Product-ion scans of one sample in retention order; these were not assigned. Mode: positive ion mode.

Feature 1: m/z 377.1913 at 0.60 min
s over 50%	216.1213
m 10 to 50%	150.0944 198.1108 293.1472 341.1695 359.1856
w up to 10%	114.0905 116.0742 180.1030 199.1191 215.1347 217.1256 242.0982 294.1573 295.1651 297.1429

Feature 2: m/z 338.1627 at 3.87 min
s over 50%	83.0499 89.0609 111.0449 149.0173 183.0730 189.0435 207.0530 305.1523 331.1694 335.6591 336.1551

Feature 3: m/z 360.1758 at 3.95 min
s over 50%	360.1750
m 10 to 50%	83.0502 89.0564 99.0459 161.0646 163.0294 163.0742 233.0697 251.0822 260.1101 277.0946 303.1386 305.1577 331.1729 347.1689 349.1844 357.6669 358.1718
w up to 10%	87.0429 189.0443

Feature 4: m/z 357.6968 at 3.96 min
s over 50%	105.0333 161.0651 163.0222 163.0746 207.0568 216.0861 233.0726 238.0925 251.0796 277.0950 282.1197 305.1554 313.1467 321.1255 331.1713 335.1547 335.6572 347.1653 349.1908
m 10 to 50%	133.0848 261.1300 303.1433

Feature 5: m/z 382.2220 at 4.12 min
s over 50%	183.1495
m 10 to 50%	89.0609 133.0872 156.1378 184.1524
w up to 10%	72.0851 111.0459 157.1448 205.1297 207.0526 251.0798 277.0927

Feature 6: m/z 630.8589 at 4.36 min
s over 50%	89.0611 133.0861
m 10 to 50%	111.0449 155.0712 173.0785 177.1124 199.0965 217.1049 239.1478 243.1229 261.1305 287.1466 305.1574 331.1754 349.1845 375.1986 393.2088 437.2341 481.2625 525.2877
w up to 10%	137.0596 438.2407

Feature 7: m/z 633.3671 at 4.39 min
s over 50%	89.0605 133.0854
m 10 to 50%	87.0450 137.0588 155.0699 177.1113 243.1223 287.1472 331.1752 630.3293 630.8281
w up to 10%	111.0443 113.0608 131.0701 134.0901 175.0966 195.1241 199.0950 239.1481 437.2373 481.2647 631.3339

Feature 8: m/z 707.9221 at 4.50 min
s over 50%	133.0857
m 10 to 50%	87.0456 89.0607 131.0686 155.0673 177.1126 221.1406 283.1738 393.2101 437.2351 481.2640 525.2869
w up to 10%	134.0910 135.0761 175.0986 199.0972 243.1215 305.1577 327.2060 331.1747 415.2530 569.3221

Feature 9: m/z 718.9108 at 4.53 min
s over 50%	133.0863
m 10 to 50%	89.0607 131.0695 177.1110
w up to 10%	87.0459 99.0440 113.0613 137.0584 155.0728 175.0982 195.1239 201.1120 221.1393 243.1222 283.1738 287.1490 327.2042 331.1742 419.2278 437.2318 463.2592 481.2593

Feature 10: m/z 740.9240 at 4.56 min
s over 50%	133.0857
m 10 to 50%	87.0449 89.0611 113.0597 177.1131
w up to 10%	131.0697 137.0591 155.0695 157.0874 175.0983 178.1182 199.0936 243.1175 283.1789 327.2016 331.1773 375.1975 419.2290 437.2359 481.2623 525.2891 569.3157

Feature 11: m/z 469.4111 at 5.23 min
s over 50%	406.3466 424.3549
m 10 to 50%	226.1925 293.2593 407.3459 425.3557
w up to 10%	114.0927 197.2009 198.1848 228.1622 294.2570 310.2861 311.2795

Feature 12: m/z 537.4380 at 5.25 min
s over 50%	537.4384
m 10 to 50%	293.2581 406.3470 519.4288 520.4315
w up to 10%	114.0922 198.1842 209.1653 226.1924 227.1740 228.1580 294.2643 310.2876 312.2547 322.2453 339.2753 341.2415 407.3470 423.3712 424.3544 425.3608 521.4340

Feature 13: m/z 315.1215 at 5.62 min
s over 50%	201.0530 272.1286
m 10 to 50%	135.0439 149.0140 149.0595 273.1310
w up to 10%	98.0632 105.0353 131.0001 143.0490 150.0633 159.0426 167.0249 171.0437 177.0540 202.0588 205.0518

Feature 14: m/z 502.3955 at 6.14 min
s over 50%	385.3182
m 10 to 50%	118.0860 186.1229 386.3201
w up to 10%	144.1030 326.2701 368.2896

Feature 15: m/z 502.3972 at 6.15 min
s over 50%	385.3173
m 10 to 50%	118.0868 186.1245 368.2917 386.3214
w up to 10%	326.2679 387.3228

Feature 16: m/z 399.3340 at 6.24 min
s over 50%	326.2693 399.3334
m 10 to 50%	115.0871 144.1010 186.1243 200.1416 327.2768
w up to 10%	112.0856 115.0704 145.0873 158.0948 161.1277 172.1097 183.1805 193.1214 200.2005 252.2324 308.2685 325.2809 343.2977 368.2895 382.3140

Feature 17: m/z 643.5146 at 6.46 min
s over 50%	643.5141
w up to 10%	337.0961 641.3610

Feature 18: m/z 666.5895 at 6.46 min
s over 50%	621.5299 622.0298
m 10 to 50%	603.5206 604.5242 622.5344
w up to 10%	361.2769 540.0093 623.0351 623.5439 663.3738

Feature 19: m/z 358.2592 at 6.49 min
s over 50%	131.0495 161.0597 314.1750
m 10 to 50%	315.1804
w up to 10%	103.0552 112.0751 132.0516 135.0436 138.0907 152.1068 153.1154 162.0635 187.0749 192.1384 201.0895 316.1817

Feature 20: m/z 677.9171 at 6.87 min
s over 50%	227.1998
m 10 to 50%	133.0872 228.2007
w up to 10%	89.0581 155.0706 177.1131 183.1723 243.1230 287.1469 375.2044 393.2090 437.2375 481.2613 525.2941

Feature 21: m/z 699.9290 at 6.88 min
s over 50%	227.2004
m 10 to 50%	133.0863 228.2044
w up to 10%	89.0607 137.0605 177.1133 243.1221 287.1473 305.1591 349.1823 393.2079 437.2350 481.2592

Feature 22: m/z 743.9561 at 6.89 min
s over 50%	227.2012
m 10 to 50%	89.0589 133.0843 228.2042
w up to 10%	131.0714 177.1125 183.1732 221.1380 287.1437 393.2107 437.2397 481.2656 525.2926

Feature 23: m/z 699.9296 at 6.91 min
s over 50%	227.2005
m 10 to 50%	133.0850 228.2055
w up to 10%	89.0606 177.1120 375.2028 393.2105 437.2365 481.2592

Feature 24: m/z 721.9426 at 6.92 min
s over 50%	227.2000
m 10 to 50%	133.0862 228.2034
w up to 10%	89.0606 177.1111 183.1749 287.1473 437.2315 525.2900

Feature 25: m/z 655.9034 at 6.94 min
s over 50%	227.2003
m 10 to 50%	133.0854 228.2036
w up to 10%	89.0611 111.0423 177.1102 183.1737 243.1235 331.1762 393.2137 481.2622

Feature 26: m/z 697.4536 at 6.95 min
s over 50%	227.2004
m 10 to 50%	133.0860 228.2042
w up to 10%	89.0610 155.0660 177.1122 183.1734 437.2363

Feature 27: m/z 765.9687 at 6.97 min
s over 50%	227.2002
m 10 to 50%	133.0855 228.2037
w up to 10%	89.0602 177.1127 183.1733

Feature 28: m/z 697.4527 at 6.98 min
s over 50%	227.2005
m 10 to 50%	133.0859 228.2037
w up to 10%	89.0614 177.1102 183.1739 331.1775 375.2014

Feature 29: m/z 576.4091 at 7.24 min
s over 50%	184.0737
m 10 to 50%	277.2162
w up to 10%	89.0603 121.0659 133.0865 165.0898 185.0773 227.2012 233.1884 234.1894 278.2222 559.3844 574.3598

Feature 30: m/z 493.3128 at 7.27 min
s over 50%	227.2006 493.3151
m 10 to 50%	228.2043
w up to 10%	133.0842

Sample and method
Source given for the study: food metagenome
Acquired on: maXis
Sample: setting: food; method: C18 RP-UHPLC, positive mode, Bruker maXis Impact; food type: Beef_sliced_prepackaged_or_deli_luncheon_meat; extract: ethanol; material: roast beef
Project: GFOP - Food subset - Ion Identity Networking
Tags: GFOP, Food, FoodOmics, untargeted metabolomics
